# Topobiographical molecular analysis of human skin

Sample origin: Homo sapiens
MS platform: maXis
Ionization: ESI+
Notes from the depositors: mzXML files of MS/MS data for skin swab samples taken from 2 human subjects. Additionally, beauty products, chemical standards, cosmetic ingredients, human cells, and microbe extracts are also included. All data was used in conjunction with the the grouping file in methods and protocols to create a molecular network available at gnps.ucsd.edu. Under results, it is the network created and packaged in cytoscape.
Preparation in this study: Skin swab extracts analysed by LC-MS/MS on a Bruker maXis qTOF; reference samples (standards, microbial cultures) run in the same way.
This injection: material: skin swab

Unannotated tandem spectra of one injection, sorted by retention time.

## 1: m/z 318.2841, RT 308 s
**above 70% of base peak** 316.3180
**10-30%** 149.0579; 150.0602; 282.2744; 300.2885
**below 10%** 106.0879; 110.9769; 121.1046; 140.0933; 151.0653; 158.1481; 177.0888; 199.0696; 278.1043

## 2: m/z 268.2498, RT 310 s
**above 70% of base peak** 236.0843
**30-70%** 135.0786; 178.0519
**10-30%** 127.1132; 156.0400; 158.0381; 161.0945; 185.0057; 191.0358; 196.0559; 211.2020; 212.0622; 227.0759; 228.0969

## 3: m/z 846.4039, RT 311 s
**above 70% of base peak** 437.1909
**30-70%** 415.2099
**10-30%** 119.0844; 135.0782; 416.2123; 432.2351
**below 10%** 417.2085; 433.2339; 438.1953

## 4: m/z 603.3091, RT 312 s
**above 70% of base peak** 415.2310; 585.3259
**30-70%** 227.1244; 397.2194; 416.2326; 567.3151
**10-30%** 107.0815; 125.0938; 153.0881; 245.1340; 365.1316; 549.2999; 568.3226; 586.3269

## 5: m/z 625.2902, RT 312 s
**above 70% of base peak** 337.1023
**10-30%** 338.1032
**below 10%** 119.0827; 203.0289; 219.1176; 271.2375; 276.1515; 283.1365; 310.2299; 321.1994; 335.2182; 339.1115; 372.6829; 509.6180

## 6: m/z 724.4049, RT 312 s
**above 70% of base peak** 437.1899
**30-70%** 438.1961
**10-30%** 337.1033
**below 10%** 123.0420; 131.0843; 155.1050; 197.1514; 230.0786; 413.2762; 437.1090; 437.3668; 438.0739; 470.1970; 671.3670

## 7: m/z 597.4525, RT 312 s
**above 70% of base peak** 310.2326
**10-30%** 263.1554; 277.0211; 283.1533; 311.2354; 379.1782; 437.1755; 595.3041; 595.3417
**below 10%** 166.1218; 193.1243; 253.1953; 337.0947; 341.2904

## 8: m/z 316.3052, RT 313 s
**above 70% of base peak** 149.0578
**10-30%** 105.0318
**below 10%** 106.0353; 106.0843; 150.0594; 177.0875; 178.0914; 279.2277

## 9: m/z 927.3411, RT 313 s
**above 70% of base peak** 923.0141
**30-70%** 924.0179
**10-30%** 175.9915; 250.9163; 565.9701; 567.2509; 657.9775; 677.9783; 678.9868; 687.3079; 790.9998
**below 10%** 95.0844; 221.1320; 925.3699

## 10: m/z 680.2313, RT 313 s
**above 70% of base peak** 365.1331
**30-70%** 337.1023
**10-30%** 338.1032; 366.1373
**below 10%** 335.2109; 339.1112; 367.1389; 368.1333; 677.3710

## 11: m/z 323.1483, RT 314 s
**above 70% of base peak** 321.1064
**30-70%** 133.0614; 176.0809; 177.0873; 227.1088
**10-30%** 115.0511; 147.0786; 161.0560; 185.0922; 192.0511; 217.1210; 243.1008; 281.1129; 321.2008

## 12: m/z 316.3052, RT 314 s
**above 70% of base peak** 149.0578
**10-30%** 105.0304; 163.0722
**below 10%** 97.0996; 99.0468; 127.1109; 134.9849; 144.0865; 150.0605; 157.9881; 186.0727; 231.8916; 275.0426; 279.2249

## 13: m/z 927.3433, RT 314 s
**above 70% of base peak** 923.0091; 924.0159
**30-70%** 193.1044
**10-30%** 183.1122; 219.1177; 256.9612; 365.2119; 418.0878; 544.9767; 565.9658; 627.2707; 679.9768; 923.0995; 925.0104

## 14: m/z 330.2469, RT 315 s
**above 70% of base peak** 149.0576
**30-70%** 105.0319
**10-30%** 195.1336; 277.2185; 295.2242
**below 10%** 109.1020; 111.1131; 131.0820; 135.1132; 150.0637; 207.1345; 223.1592; 235.0784; 249.2186

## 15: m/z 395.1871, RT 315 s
**above 70% of base peak** 177.0894
**10-30%** 105.0321; 178.0913; 201.1082; 273.1675; 377.1928
**below 10%** 123.0413; 129.0534; 195.1006

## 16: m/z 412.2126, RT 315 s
**above 70% of base peak** 177.0889
**10-30%** 105.0320; 178.0913; 201.1095; 273.1667; 377.1938
**below 10%** 108.0868; 256.0792; 258.0651; 274.1662; 295.0998; 305.1360; 306.1475; 378.1895

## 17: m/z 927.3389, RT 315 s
**above 70% of base peak** 923.0110
**30-70%** 924.0148
**10-30%** 142.0793; 205.0978; 247.1468; 305.1867; 321.9256; 322.9335; 365.2096; 507.2288; 567.2664; 628.2937; 677.9657; 791.0029

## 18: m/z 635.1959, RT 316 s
**above 70% of base peak** 321.1058
**30-70%** 337.0999
**10-30%** 322.1136; 559.2644
**below 10%** 131.0843; 259.1706; 302.2188; 311.2159; 338.1050; 393.2296; 559.0883; 559.3075; 632.3118; 633.3071

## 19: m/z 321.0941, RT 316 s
**above 70% of base peak** 127.0706; 129.0685; 142.0746; 171.0913; 179.0031; 197.0090; 197.0816; 219.0323; 225.1177; 260.1934; 264.1045; 299.1230; 319.3066
**30-70%** 150.9805

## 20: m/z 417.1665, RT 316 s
**above 70% of base peak** 119.0841
**30-70%** 105.0371; 107.0866; 149.0227; 149.0543; 177.0904; 227.1268; 238.9134; 265.0261; 301.0896; 372.2302; 387.2110; 414.7043; 415.2375

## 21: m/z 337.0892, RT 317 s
**above 70% of base peak** 335.2154
**10-30%** 138.9824; 217.9949; 235.1059; 241.1590; 243.1824; 271.0674; 283.2202; 317.2030; 330.1944; 332.2170
**below 10%** 232.1369; 294.2329; 296.0021

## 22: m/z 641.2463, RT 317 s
**above 70% of base peak** 119.0893; 143.0883; 151.0684; 219.1441; 222.0231; 237.8882; 269.1754; 329.1710; 337.0954; 522.7352; 582.2933
**30-70%** 252.1051; 365.1357; 401.2121

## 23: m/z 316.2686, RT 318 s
**above 70% of base peak** 149.0575
**10-30%** 105.0315; 106.0862; 255.2276
**below 10%** 106.0329; 107.0887; 150.0620; 163.0662; 173.9796; 177.0908; 178.0900; 215.0256; 228.1196; 308.7236

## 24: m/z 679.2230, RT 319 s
**above 70% of base peak** 365.1323
**30-70%** 337.1020
**10-30%** 338.1045; 366.1348

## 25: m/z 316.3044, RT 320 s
**above 70% of base peak** 149.0574
**30-70%** 105.0319
**10-30%** 150.0623; 177.0920
**below 10%** 106.0862; 179.0324; 195.0244; 207.0287; 255.2280; 269.0679; 273.0678

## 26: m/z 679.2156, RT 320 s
**above 70% of base peak** 337.1024; 365.1334
**10-30%** 366.1374
**below 10%** 338.1048

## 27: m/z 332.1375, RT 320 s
**above 70% of base peak** 149.0582
**10-30%** 105.0311; 150.0612
**below 10%** 106.0338; 149.1272; 282.1907; 291.1834

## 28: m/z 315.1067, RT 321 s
**above 70% of base peak** 149.0578
**10-30%** 105.0318
**below 10%** 150.0609; 177.0899

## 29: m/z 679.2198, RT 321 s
**above 70% of base peak** 365.1335
**30-70%** 337.1020
**10-30%** 338.1090; 366.1368

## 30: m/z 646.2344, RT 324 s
**above 70% of base peak** 337.1027
**30-70%** 149.0577
**10-30%** 105.0318; 315.1208
**below 10%** 150.0612; 316.1223; 332.1463
